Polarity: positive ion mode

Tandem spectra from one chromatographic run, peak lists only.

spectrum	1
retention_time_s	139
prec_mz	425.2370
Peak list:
425.238 (100)
408.225 (3)
407.226 (14)
313.186 (3)
260.101 (7)
259.136 (5)
259.102 (54)
257.119 (2)
246.129 (3)
245.122 (5)
222.081 (2)
217.127 (2)
215.126 (4)
213.095 (2)
190.129 (3)
163.040 (4)
159.117 (2)
149.060 (5)
147.048 (2)
137.071 (2)
129.073 (4)
91.059 (3)
//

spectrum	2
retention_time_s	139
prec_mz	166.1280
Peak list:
164.064 (48)
163.058 (36)
154.082 (14)
153.074 (30)
152.066 (79)
151.059 (15)
141.074 (33)
140.062 (13)
139.057 (22)
132.085 (6)
128.067 (18)
127.059 (20)
123.108 (8)
122.100 (39)
116.061 (5)
115.057 (41)
109.089 (17)
108.084 (81)
107.077 (6)
96.085 (8)
95.075 (8)
94.069 (100)
93.062 (20)
91.058 (9)
81.060 (10)
80.053 (22)
79.059 (9)
77.044 (15)
//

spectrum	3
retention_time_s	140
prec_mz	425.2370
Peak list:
425.236 (100)
408.230 (3)
407.224 (13)
389.213 (3)
313.188 (3)
260.103 (9)
259.136 (4)
259.099 (46)
257.123 (2)
246.128 (3)
245.119 (6)
241.086 (2)
217.128 (3)
215.121 (3)
213.088 (2)
190.129 (3)
184.113 (2)
163.079 (2)
163.041 (2)
151.105 (2)
150.066 (2)
149.064 (2)
145.100 (2)
141.071 (2)
136.080 (2)
136.063 (3)
//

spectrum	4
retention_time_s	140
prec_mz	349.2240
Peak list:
209.137 (36)
207.122 (35)
195.121 (39)
193.106 (27)
183.121 (25)
181.106 (75)
180.098 (35)
179.089 (47)
169.106 (59)
168.096 (31)
167.090 (100)
166.082 (53)
165.074 (62)
157.105 (25)
155.089 (86)
154.082 (32)
153.075 (56)
152.066 (27)
143.090 (44)
142.081 (34)
141.074 (95)
131.089 (41)
129.073 (83)
128.066 (64)
117.072 (41)
115.058 (39)
105.073 (39)
91.058 (67)
//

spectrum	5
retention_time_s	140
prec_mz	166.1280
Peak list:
164.065 (22)
163.062 (21)
153.075 (22)
152.065 (47)
151.056 (11)
141.072 (25)
139.057 (21)
132.089 (6)
128.064 (15)
127.059 (15)
126.049 (5)
123.106 (18)
122.100 (54)
115.059 (35)
108.083 (84)
107.077 (11)
96.085 (22)
95.075 (22)
94.069 (100)
93.060 (34)
92.053 (8)
87.028 (5)
81.061 (9)
80.066 (5)
80.053 (40)
79.058 (13)
78.037 (6)
77.041 (12)
//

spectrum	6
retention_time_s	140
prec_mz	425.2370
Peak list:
425.239 (100)
418.137 (3)
407.225 (7)
389.218 (2)
364.259 (2)
260.102 (4)
259.137 (2)
259.101 (49)
246.130 (3)
245.127 (7)
241.092 (2)
231.111 (2)
217.126 (3)
215.125 (7)
213.092 (3)
190.127 (3)
187.131 (3)
184.118 (2)
163.041 (4)
149.061 (6)
148.116 (3)
148.066 (3)
145.101 (2)
145.090 (2)
137.081 (2)
136.078 (3)
132.084 (3)
120.085 (3)
//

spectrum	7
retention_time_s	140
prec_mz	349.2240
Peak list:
219.121 (25)
209.137 (40)
207.120 (37)
195.121 (47)
193.105 (26)
183.120 (34)
181.104 (84)
180.096 (25)
179.090 (60)
178.082 (25)
169.106 (54)
168.096 (28)
167.090 (96)
166.080 (52)
165.073 (78)
157.104 (29)
155.090 (91)
154.082 (27)
153.074 (70)
143.089 (36)
141.074 (72)
131.090 (27)
129.073 (100)
128.066 (70)
117.073 (31)
115.056 (44)
105.073 (33)
91.057 (67)
//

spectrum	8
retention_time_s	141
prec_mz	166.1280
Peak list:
164.065 (10)
163.060 (7)
153.076 (6)
152.065 (36)
141.071 (7)
139.060 (11)
129.072 (6)
128.063 (8)
127.059 (10)
124.113 (5)
123.101 (6)
122.102 (43)
118.068 (5)
115.057 (16)
108.084 (78)
107.082 (8)
96.964 (4)
96.085 (16)
95.078 (4)
95.070 (8)
94.068 (100)
93.060 (28)
92.054 (8)
91.058 (6)
80.065 (6)
80.054 (39)
79.059 (15)
77.042 (6)
//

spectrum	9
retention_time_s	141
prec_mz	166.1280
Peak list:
164.068 (9)
163.056 (6)
153.074 (8)
152.066 (17)
151.061 (7)
141.075 (7)
141.060 (4)
140.061 (9)
139.058 (11)
129.076 (4)
128.065 (8)
126.051 (5)
123.104 (13)
122.101 (34)
115.059 (13)
109.090 (7)
108.084 (66)
106.028 (4)
96.084 (12)
95.075 (30)
94.068 (100)
93.061 (35)
91.059 (9)
81.059 (11)
80.054 (44)
79.057 (17)
78.038 (4)
77.042 (11)
//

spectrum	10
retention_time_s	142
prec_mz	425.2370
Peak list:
425.238 (100)
407.230 (15)
313.185 (5)
308.990 (4)
280.105 (15)
260.100 (5)
259.098 (44)
245.115 (4)
226.980 (4)
216.124 (7)
215.124 (15)
192.141 (7)
187.968 (7)
184.945 (6)
169.980 (4)
169.106 (6)
168.994 (5)
148.122 (6)
143.999 (6)
141.984 (6)
137.078 (7)
136.072 (8)
128.065 (11)
123.091 (4)
118.069 (5)
116.060 (5)
94.071 (5)
91.056 (7)
//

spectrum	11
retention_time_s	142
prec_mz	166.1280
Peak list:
164.067 (5)
163.058 (6)
154.079 (6)
153.088 (4)
153.072 (7)
152.067 (8)
151.054 (5)
141.079 (5)
139.058 (12)
128.066 (7)
127.060 (5)
123.106 (8)
122.101 (44)
118.072 (4)
115.058 (8)
109.090 (6)
108.084 (73)
107.074 (7)
106.069 (6)
96.084 (19)
95.076 (22)
94.069 (100)
93.061 (24)
92.052 (3)
81.046 (3)
80.055 (13)
79.058 (4)
77.041 (9)
//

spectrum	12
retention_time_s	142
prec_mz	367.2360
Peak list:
324.329 (19)
205.106 (21)
181.105 (29)
179.091 (31)
169.106 (47)
167.089 (41)
166.079 (19)
165.075 (30)
157.104 (21)
155.090 (51)
154.083 (21)
153.073 (24)
143.091 (42)
142.083 (26)
141.073 (36)
131.091 (34)
129.073 (97)
128.067 (33)
117.073 (68)
116.065 (19)
115.057 (27)
105.075 (62)
95.089 (26)
93.074 (25)
91.058 (100)
81.072 (25)
79.057 (29)
77.043 (27)
//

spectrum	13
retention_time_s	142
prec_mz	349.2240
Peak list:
223.151 (26)
210.141 (24)
209.140 (20)
207.124 (20)
205.107 (22)
195.120 (28)
183.122 (25)
181.106 (56)
179.092 (51)
169.104 (35)
168.098 (26)
167.091 (60)
166.081 (29)
165.076 (51)
157.105 (23)
156.097 (23)
155.088 (54)
153.072 (49)
143.087 (34)
141.075 (39)
131.089 (46)
129.073 (45)
128.066 (35)
117.073 (34)
115.059 (26)
105.074 (58)
91.057 (100)
79.058 (23)
//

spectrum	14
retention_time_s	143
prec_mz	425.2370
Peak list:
425.240 (100)
407.213 (17)
313.184 (26)
280.100 (19)
259.100 (55)
251.154 (19)
246.126 (10)
245.116 (12)
226.986 (24)
223.142 (14)
215.124 (77)
198.122 (14)
192.144 (15)
191.079 (10)
188.117 (14)
187.134 (11)
172.114 (11)
160.115 (18)
151.088 (10)
147.103 (11)
145.095 (10)
144.089 (16)
141.982 (15)
136.074 (18)
125.032 (10)
105.074 (16)
91.055 (17)
83.042 (11)
//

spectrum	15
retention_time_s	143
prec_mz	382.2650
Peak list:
251.146 (18)
192.140 (18)
171.120 (20)
167.067 (26)
165.074 (22)
157.106 (32)
155.088 (46)
154.081 (21)
153.074 (18)
145.102 (32)
145.070 (23)
143.090 (28)
142.050 (29)
141.075 (24)
131.088 (45)
130.072 (21)
129.072 (68)
128.067 (47)
117.074 (50)
115.059 (20)
107.089 (24)
107.053 (22)
105.071 (41)
97.105 (23)
91.057 (100)
86.100 (24)
79.058 (29)
77.041 (22)
//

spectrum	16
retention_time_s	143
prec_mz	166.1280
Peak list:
164.067 (26)
152.068 (14)
141.072 (13)
139.058 (9)
132.083 (7)
124.019 (3)
123.109 (8)
122.100 (50)
115.055 (17)
109.097 (4)
109.086 (5)
108.082 (75)
108.056 (3)
107.076 (6)
106.073 (4)
106.064 (8)
96.086 (18)
95.076 (24)
94.068 (100)
93.061 (19)
92.054 (4)
91.054 (6)
82.064 (4)
81.062 (7)
80.053 (39)
79.059 (21)
78.041 (6)
77.040 (5)
//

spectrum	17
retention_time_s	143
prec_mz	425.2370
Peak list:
425.241 (90)
366.180 (12)
305.204 (13)
259.109 (31)
250.115 (14)
241.087 (20)
233.118 (12)
217.125 (22)
215.125 (100)
211.140 (20)
188.137 (22)
187.126 (20)
184.118 (15)
179.082 (14)
170.105 (13)
168.987 (33)
167.071 (16)
160.113 (23)
143.087 (17)
136.083 (17)
122.065 (19)
121.105 (15)
120.081 (22)
112.079 (12)
109.077 (27)
95.084 (14)
93.072 (12)
91.056 (12)
//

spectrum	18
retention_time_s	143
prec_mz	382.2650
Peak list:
207.121 (14)
182.110 (13)
179.088 (17)
169.104 (18)
167.095 (12)
166.083 (16)
155.088 (25)
153.074 (28)
145.106 (15)
143.085 (27)
142.080 (21)
142.054 (19)
141.075 (13)
131.089 (26)
129.076 (67)
128.064 (33)
117.075 (49)
115.058 (30)
107.085 (29)
105.073 (45)
103.060 (15)
97.106 (16)
93.078 (22)
92.061 (16)
91.059 (100)
86.102 (19)
81.076 (14)
79.057 (19)
//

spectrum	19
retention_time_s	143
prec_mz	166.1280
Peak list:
164.066 (19)
163.061 (8)
154.076 (9)
153.073 (15)
152.067 (8)
141.077 (9)
139.061 (10)
132.085 (16)
124.118 (12)
124.108 (12)
123.111 (7)
123.099 (7)
122.101 (66)
115.058 (17)
109.088 (12)
108.084 (95)
107.075 (11)
96.084 (20)
95.075 (28)
94.069 (100)
93.060 (33)
92.057 (10)
84.971 (18)
81.059 (18)
80.051 (56)
79.058 (26)
78.038 (10)
77.043 (12)
//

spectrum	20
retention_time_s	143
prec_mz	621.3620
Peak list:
621.362 (91)
578.364 (14)
577.401 (28)
577.368 (11)
441.278 (10)
440.251 (48)
436.211 (10)
422.241 (14)
399.245 (25)
398.240 (100)
396.257 (40)
382.244 (61)
378.256 (19)
376.064 (10)
370.256 (10)
324.199 (38)
316.195 (16)
315.188 (10)
312.165 (12)
306.163 (10)
284.166 (14)
266.155 (13)
261.113 (14)
239.081 (9)
204.102 (10)
177.074 (9)
151.083 (10)
136.116 (9)
//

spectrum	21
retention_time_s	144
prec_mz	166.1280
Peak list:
164.066 (24)
163.058 (14)
153.071 (20)
152.068 (8)
141.066 (8)
140.062 (4)
139.057 (14)
128.064 (9)
127.054 (12)
126.051 (9)
123.102 (14)
122.102 (58)
115.057 (15)
114.050 (4)
109.085 (13)
108.084 (92)
107.075 (7)
96.086 (17)
95.075 (29)
94.069 (100)
93.062 (20)
92.052 (7)
81.058 (9)
80.069 (6)
80.054 (37)
79.058 (21)
78.045 (5)
77.042 (6)
//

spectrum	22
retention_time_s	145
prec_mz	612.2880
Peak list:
408.231 (23)
407.228 (100)
241.091 (5)
228.055 (11)
217.126 (5)
//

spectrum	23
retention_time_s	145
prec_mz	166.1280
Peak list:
164.062 (11)
163.059 (13)
152.063 (12)
151.054 (8)
141.074 (5)
140.062 (5)
139.059 (16)
128.066 (7)
127.057 (9)
123.105 (12)
122.099 (48)
115.057 (12)
109.089 (15)
108.085 (100)
107.079 (10)
105.075 (7)
102.054 (5)
96.082 (18)
95.076 (28)
94.068 (78)
93.060 (32)
92.053 (6)
83.933 (6)
81.059 (8)
80.051 (26)
78.036 (4)
77.040 (11)
67.059 (5)
//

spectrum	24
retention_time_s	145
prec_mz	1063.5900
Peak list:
1063.584 (12)
1029.540 (10)
1028.555 (18)
1011.531 (19)
733.454 (9)
646.420 (10)
535.370 (14)
534.370 (16)
484.360 (10)
483.348 (14)
438.343 (23)
420.335 (10)
382.315 (27)
369.316 (16)
365.287 (10)
347.140 (12)
327.306 (19)
320.130 (13)
286.283 (11)
282.283 (12)
278.118 (24)
261.089 (10)
250.126 (9)
227.263 (13)
226.258 (100)
202.085 (12)
171.086 (12)
136.080 (36)
//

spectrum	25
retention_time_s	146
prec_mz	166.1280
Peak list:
164.065 (11)
154.077 (4)
153.076 (10)
152.811 (4)
152.067 (19)
139.059 (10)
129.068 (7)
127.061 (10)
123.114 (7)
123.104 (10)
122.099 (54)
116.064 (4)
115.058 (14)
109.094 (5)
108.083 (56)
106.068 (7)
96.084 (20)
95.073 (34)
94.068 (100)
93.060 (26)
92.055 (9)
84.936 (4)
81.071 (6)
81.061 (18)
80.052 (48)
79.057 (9)
78.036 (4)
77.041 (6)
//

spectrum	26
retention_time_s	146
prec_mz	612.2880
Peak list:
408.231 (20)
407.227 (100)
241.090 (5)
228.053 (10)
217.124 (5)
//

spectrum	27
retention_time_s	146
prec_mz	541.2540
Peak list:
541.256 (37)
524.242 (10)
523.238 (19)
498.221 (6)
497.216 (17)
441.294 (6)
441.229 (8)
424.216 (22)
423.224 (100)
406.216 (4)
405.217 (12)
379.198 (21)
347.117 (26)
301.163 (5)
284.143 (5)
257.083 (16)
247.094 (8)
230.092 (6)
229.090 (26)
200.146 (4)
193.152 (7)
147.120 (4)
145.062 (5)
143.083 (5)
131.088 (5)
119.091 (7)
117.076 (5)
105.073 (8)
//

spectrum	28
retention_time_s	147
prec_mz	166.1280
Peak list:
164.065 (14)
153.074 (29)
152.066 (44)
151.057 (8)
150.088 (5)
150.053 (6)
141.077 (9)
141.070 (9)
141.061 (6)
140.056 (26)
139.057 (17)
132.085 (10)
127.058 (12)
122.098 (38)
116.062 (16)
115.058 (69)
113.041 (7)
108.085 (100)
106.068 (7)
95.077 (11)
94.069 (80)
93.062 (7)
92.055 (6)
84.939 (7)
80.054 (25)
79.056 (13)
77.043 (8)
72.938 (6)
//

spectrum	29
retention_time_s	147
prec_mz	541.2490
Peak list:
541.251 (50)
523.231 (15)
497.226 (23)
424.237 (8)
423.222 (100)
405.205 (20)
379.199 (20)
348.113 (11)
347.118 (15)
328.180 (6)
257.084 (21)
229.092 (17)
222.137 (10)
192.093 (15)
179.124 (6)
176.108 (15)
173.098 (8)
171.107 (7)
171.085 (7)
170.109 (7)
169.102 (7)
155.088 (10)
154.075 (7)
143.090 (10)
133.069 (7)
105.073 (10)
95.053 (7)
93.073 (7)
//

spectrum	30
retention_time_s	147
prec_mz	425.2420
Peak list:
425.238 (100)
377.108 (21)
370.239 (12)
313.189 (20)
296.187 (11)
293.170 (11)
270.199 (15)
262.088 (14)
259.112 (17)
259.098 (17)
210.116 (11)
198.133 (36)
196.127 (14)
195.075 (17)
190.126 (23)
184.118 (18)
177.090 (12)
176.117 (11)
169.106 (13)
166.088 (19)
159.119 (16)
151.101 (19)
148.113 (17)
136.077 (32)
121.101 (13)
120.086 (12)
105.075 (15)
91.055 (31)
//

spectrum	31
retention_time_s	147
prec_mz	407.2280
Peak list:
307.102 (34)
279.170 (32)
277.179 (31)
237.170 (28)
223.101 (37)
217.124 (28)
192.147 (29)
181.099 (34)
171.121 (50)
159.120 (39)
146.100 (31)
145.101 (36)
143.091 (44)
136.073 (28)
135.081 (30)
132.090 (32)
130.067 (34)
129.067 (65)
128.055 (34)
120.083 (43)
117.071 (47)
110.077 (36)
107.088 (100)
105.074 (50)
96.088 (40)
95.090 (30)
93.071 (47)
77.040 (47)
//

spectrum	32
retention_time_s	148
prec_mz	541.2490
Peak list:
424.230 (33)
423.227 (100)
347.115 (47)
303.072 (23)
283.178 (10)
257.091 (17)
229.093 (37)
229.079 (13)
227.159 (12)
223.151 (10)
217.105 (11)
215.139 (18)
213.132 (18)
211.139 (16)
190.127 (18)
185.147 (14)
181.139 (12)
172.115 (12)
170.096 (14)
155.112 (17)
151.988 (16)
147.122 (10)
124.078 (10)
121.094 (11)
109.065 (10)
95.063 (15)
93.075 (10)
93.032 (20)
//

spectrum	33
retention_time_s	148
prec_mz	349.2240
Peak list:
209.138 (32)
207.122 (27)
205.106 (26)
195.123 (29)
193.105 (31)
191.091 (20)
183.121 (27)
181.106 (69)
179.090 (42)
178.081 (27)
169.105 (58)
168.095 (28)
167.089 (100)
166.080 (37)
165.074 (61)
155.090 (87)
154.080 (32)
153.073 (52)
143.088 (35)
142.079 (24)
141.074 (83)
131.089 (24)
129.073 (83)
128.066 (53)
117.072 (22)
115.058 (22)
105.074 (24)
91.058 (49)
//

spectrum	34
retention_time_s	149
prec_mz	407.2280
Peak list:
407.233 (100)
241.093 (24)
227.185 (19)
224.032 (18)
223.139 (22)
221.141 (20)
209.129 (20)
200.107 (19)
193.109 (19)
187.120 (20)
182.108 (22)
181.107 (63)
179.088 (21)
159.120 (19)
155.091 (23)
145.071 (23)
143.092 (26)
141.073 (26)
133.113 (24)
133.071 (21)
130.069 (18)
129.077 (30)
119.979 (19)
119.094 (29)
116.054 (28)
105.075 (82)
93.070 (22)
91.057 (32)
//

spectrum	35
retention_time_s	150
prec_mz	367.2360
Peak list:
195.121 (20)
193.106 (23)
183.122 (19)
181.106 (47)
179.091 (27)
178.082 (23)
169.106 (37)
168.096 (23)
167.090 (76)
166.082 (27)
165.074 (43)
155.090 (76)
154.081 (27)
153.074 (41)
145.105 (26)
143.089 (41)
142.081 (24)
141.074 (60)
131.089 (51)
129.073 (80)
128.066 (46)
117.074 (50)
115.058 (33)
105.073 (71)
103.058 (20)
91.058 (100)
79.058 (28)
77.042 (19)
//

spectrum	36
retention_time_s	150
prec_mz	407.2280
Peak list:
407.233 (100)
321.227 (15)
296.185 (14)
223.107 (21)
217.132 (20)
215.117 (15)
213.096 (16)
209.134 (31)
205.105 (21)
195.118 (15)
193.108 (16)
183.083 (14)
169.106 (16)
167.088 (18)
159.117 (26)
155.091 (23)
154.077 (21)
145.105 (19)
143.088 (19)
142.077 (30)
133.104 (40)
129.070 (14)
127.091 (18)
120.085 (29)
105.074 (24)
95.095 (17)
91.059 (30)
70.068 (16)
//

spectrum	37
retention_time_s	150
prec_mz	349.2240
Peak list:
209.138 (26)
207.122 (25)
195.122 (29)
193.106 (24)
183.121 (21)
182.111 (18)
181.106 (61)
180.097 (19)
179.090 (38)
178.083 (23)
169.105 (38)
168.097 (25)
167.089 (100)
166.081 (33)
165.074 (52)
155.090 (77)
154.081 (27)
153.074 (45)
143.089 (32)
142.081 (24)
141.074 (64)
131.090 (19)
129.074 (68)
128.066 (48)
117.074 (24)
115.058 (26)
105.074 (25)
91.058 (42)
//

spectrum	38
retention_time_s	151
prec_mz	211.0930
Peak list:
211.092 (10)
194.084 (6)
193.081 (72)
192.073 (18)
178.080 (4)
170.084 (9)
169.080 (100)
168.072 (26)
167.066 (32)
166.069 (13)
165.071 (6)
153.073 (3)
152.063 (6)
142.068 (8)
141.074 (4)
141.059 (9)
140.054 (41)
139.059 (8)
128.062 (3)
116.062 (6)
115.057 (66)
//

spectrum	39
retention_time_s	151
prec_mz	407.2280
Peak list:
407.227 (100)
349.223 (18)
349.104 (18)
265.156 (46)
265.125 (44)
239.109 (20)
233.137 (19)
222.103 (16)
219.004 (24)
217.115 (22)
213.099 (18)
195.116 (45)
179.092 (21)
173.095 (37)
171.117 (20)
167.080 (21)
157.108 (28)
155.087 (24)
145.067 (16)
143.090 (35)
141.075 (19)
130.082 (29)
129.075 (43)
117.075 (20)
111.072 (29)
105.073 (24)
93.073 (46)
91.058 (17)
//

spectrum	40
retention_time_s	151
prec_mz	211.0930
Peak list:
211.094 (10)
194.084 (7)
193.081 (60)
192.073 (15)
178.083 (4)
170.085 (9)
169.081 (100)
168.073 (25)
167.066 (30)
166.069 (12)
165.073 (4)
153.075 (4)
152.064 (5)
142.069 (10)
141.058 (6)
140.054 (37)
139.057 (6)
129.073 (3)
128.065 (3)
116.059 (5)
115.057 (67)
//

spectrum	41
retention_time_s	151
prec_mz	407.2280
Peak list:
407.230 (100)
374.092 (14)
363.191 (19)
303.219 (16)
275.187 (12)
241.090 (27)
224.087 (12)
219.079 (14)
218.133 (16)
213.096 (16)
210.104 (12)
193.103 (30)
179.106 (14)
169.108 (27)
167.090 (19)
166.066 (17)
158.071 (24)
155.087 (14)
143.078 (11)
141.073 (22)
138.114 (13)
131.089 (24)
119.051 (13)
117.073 (16)
100.073 (19)
93.075 (16)
91.059 (12)
79.057 (17)
//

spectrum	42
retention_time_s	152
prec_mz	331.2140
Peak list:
331.212 (58)
245.136 (35)
235.153 (50)
233.137 (54)
231.123 (46)
219.119 (58)
218.113 (41)
217.107 (41)
216.098 (45)
207.122 (39)
206.111 (40)
205.108 (82)
204.095 (55)
203.090 (100)
193.109 (59)
191.090 (53)
190.077 (43)
182.110 (36)
181.107 (38)
179.092 (87)
178.081 (62)
167.089 (95)
166.081 (64)
165.074 (92)
155.089 (36)
129.071 (43)
128.064 (44)
91.059 (48)
//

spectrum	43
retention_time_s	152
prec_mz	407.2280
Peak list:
407.223 (100)
400.360 (16)
374.093 (24)
367.229 (14)
289.201 (11)
265.176 (10)
265.163 (13)
248.149 (11)
243.117 (12)
203.090 (11)
195.127 (13)
185.138 (16)
183.114 (28)
181.105 (10)
179.088 (14)
169.108 (23)
162.132 (18)
145.104 (13)
143.085 (17)
131.088 (15)
130.079 (10)
129.071 (42)
121.058 (16)
120.086 (17)
119.090 (25)
117.075 (12)
95.053 (11)
91.056 (19)
//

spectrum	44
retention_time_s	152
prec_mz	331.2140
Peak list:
331.216 (71)
249.161 (42)
245.138 (47)
233.134 (64)
233.100 (59)
229.106 (49)
219.124 (89)
217.107 (48)
207.122 (100)
205.106 (77)
204.098 (48)
203.090 (75)
202.086 (52)
193.106 (85)
192.100 (59)
191.091 (43)
181.104 (76)
180.095 (59)
179.089 (71)
178.082 (52)
167.090 (42)
165.077 (61)
155.091 (63)
153.072 (67)
141.073 (92)
131.087 (45)
129.074 (88)
128.066 (45)
//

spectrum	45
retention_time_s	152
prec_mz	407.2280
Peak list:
407.226 (100)
291.001 (12)
279.176 (21)
277.123 (13)
241.092 (13)
226.130 (12)
223.102 (14)
217.127 (18)
193.105 (17)
185.141 (11)
183.122 (30)
182.104 (18)
179.089 (17)
175.093 (14)
173.138 (11)
169.075 (11)
166.087 (13)
155.085 (33)
153.075 (16)
143.094 (25)
141.077 (17)
131.087 (16)
117.070 (11)
108.083 (11)
105.067 (11)
91.059 (14)
84.090 (11)
81.074 (18)
//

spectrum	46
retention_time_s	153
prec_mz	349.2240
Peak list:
209.137 (30)
207.122 (31)
195.122 (32)
193.106 (30)
183.121 (25)
182.112 (20)
181.106 (70)
180.096 (17)
179.090 (44)
178.082 (26)
169.105 (46)
168.096 (27)
167.090 (100)
166.081 (41)
165.075 (59)
155.089 (72)
154.082 (28)
153.074 (49)
143.089 (35)
142.080 (25)
141.074 (62)
131.089 (21)
129.073 (77)
128.066 (50)
117.073 (30)
115.058 (28)
105.073 (24)
91.058 (45)
//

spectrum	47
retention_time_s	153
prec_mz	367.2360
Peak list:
195.122 (23)
193.105 (19)
183.121 (18)
181.105 (48)
179.089 (24)
178.082 (22)
169.105 (37)
168.095 (21)
167.090 (70)
166.081 (26)
165.074 (40)
157.105 (20)
155.089 (68)
154.082 (24)
153.074 (40)
145.105 (22)
143.089 (37)
142.080 (21)
141.074 (58)
131.089 (45)
129.073 (74)
128.066 (41)
117.074 (46)
115.058 (31)
105.073 (78)
91.057 (100)
79.058 (27)
77.042 (20)
//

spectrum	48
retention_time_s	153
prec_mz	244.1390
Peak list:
229.102 (9)
227.092 (21)
226.084 (11)
215.094 (22)
204.098 (12)
203.088 (28)
202.083 (24)
191.092 (12)
189.113 (9)
183.107 (29)
183.095 (12)
182.098 (21)
152.079 (13)
141.075 (10)
130.076 (14)
116.058 (10)
115.057 (19)
108.084 (40)
107.051 (11)
105.070 (19)
103.058 (100)
96.084 (39)
94.069 (42)
92.059 (9)
91.058 (95)
80.054 (11)
79.058 (54)
77.042 (26)
//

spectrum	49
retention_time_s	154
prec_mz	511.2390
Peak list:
409.232 (3)
408.230 (29)
407.227 (100)
364.203 (3)
363.199 (18)
217.125 (4)
117.072 (4)
91.057 (5)
//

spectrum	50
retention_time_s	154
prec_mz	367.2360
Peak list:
195.121 (20)
193.106 (20)
183.121 (20)
181.106 (49)
179.089 (28)
178.082 (20)
169.105 (40)
168.096 (21)
167.089 (66)
166.081 (24)
165.074 (37)
155.089 (71)
154.081 (26)
153.074 (37)
145.105 (23)
143.089 (33)
142.080 (24)
141.074 (63)
131.089 (43)
129.073 (74)
128.066 (40)
117.073 (46)
115.058 (33)
105.073 (79)
93.073 (19)
91.057 (100)
79.057 (23)
77.042 (19)
//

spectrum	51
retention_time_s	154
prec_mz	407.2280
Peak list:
407.233 (100)
363.189 (8)
349.229 (10)
249.117 (7)
245.138 (8)
241.088 (18)
217.132 (9)
213.096 (21)
197.101 (14)
195.123 (8)
194.091 (14)
191.091 (6)
188.145 (7)
181.106 (11)
180.095 (8)
178.094 (8)
159.088 (10)
156.092 (7)
155.087 (11)
147.095 (8)
131.091 (11)
120.084 (10)
117.075 (8)
109.059 (10)
105.071 (19)
95.086 (13)
93.072 (8)
91.058 (12)
//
